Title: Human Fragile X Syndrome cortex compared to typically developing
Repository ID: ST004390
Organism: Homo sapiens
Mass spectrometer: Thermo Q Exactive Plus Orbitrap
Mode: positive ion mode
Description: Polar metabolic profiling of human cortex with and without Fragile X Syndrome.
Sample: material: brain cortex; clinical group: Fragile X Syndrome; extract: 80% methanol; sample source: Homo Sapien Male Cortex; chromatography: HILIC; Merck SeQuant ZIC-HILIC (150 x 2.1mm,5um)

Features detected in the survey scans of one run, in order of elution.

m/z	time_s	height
140.126	300	3.1e5
95.061	300	2.9e5
165.139	300	1.5e5
245.149	300	9.1e4
141.069	300	9.0e4
159.075	300	8.6e4
280.097	300	8.2e4
156.042	302	1.5e5
140.071	302	1.2e5
214.127	302	1.1e5
168.069	302	1.1e5
250.128	302	1.0e5
383.217	302	8.0e4
126.066	303	4.4e5
129.102	303	4.3e5
224.114	303	1.6e5
188.176	303	1.3e5
120.102	303	1.2e5
119.090	305	5.5e5
137.097	305	5.4e5
200.128	305	3.5e5
112.051	305	3.0e5
70.066	305	2.9e5
137.024	305	1.9e5
401.250	305	1.4e5
159.149	305	1.4e5
295.140	305	1.2e5
112.076	305	1.0e5
256.263	305	9.3e4
208.064	306	2.7e5
139.098	306	1.2e5
241.069	306	1.1e5
236.150	307	1.1e5
82.014	307	9.1e4
119.086	309	5.1e5
137.067	309	2.9e5
240.109	309	1.9e5
214.099	309	1.3e5
101.060	309	1.3e5
178.072	309	9.0e4
246.145	310	3.7e5
210.114	310	3.7e5
193.088	310	2.9e5
101.041	310	1.4e5
269.137	310	1.3e5
205.118	312	5.0e5
120.019	312	2.7e5
252.053	312	1.9e5
131.163	312	1.1e5
169.097	313	5.7e5
152.071	313	5.3e5
181.010	313	4.0e5
176.005	313	3.0e5
296.063	313	1.9e5
370.115	313	9.2e4
137.058	314	5.2e5
160.025	314	4.9e5
136.993	314	4.7e5
94.040	314	4.7e5
200.054	314	1.7e5
311.040	314	9.5e4
224.038	316	2.2e5
431.091	316	1.0e5
175.999	316	9.2e4
139.046	317	5.3e5
137.098	317	5.1e5
177.000	317	3.9e5
159.034	317	1.8e5
147.065	317	9.1e4
96.081	319	6.2e5
208.099	319	2.1e5
263.168	319	2.0e5
229.155	319	1.7e5
87.094	319	1.4e5
185.165	319	1.4e5
204.226	319	8.6e4
136.995	320	2.6e5
133.099	320	2.5e5
370.233	320	1.6e5
246.108	320	1.4e5
209.092	322	2.7e5
243.170	322	1.7e5
160.034	322	8.8e4
173.128	322	6.2e4
159.022	323	1.5e5
228.098	324	6.2e5
132.097	324	5.4e5
178.035	324	7.2e4
174.076	326	4.2e5
126.066	326	8.1e4
259.104	327	2.6e5
120.090	327	2.3e5
502.410	327	2.0e5
112.095	327	1.3e5
122.097	327	1.2e5
120.102	327	9.5e4
302.219	327	7.9e4
134.060	327	7.1e4
128.107	327	6.9e4
131.016	327	5.6e4
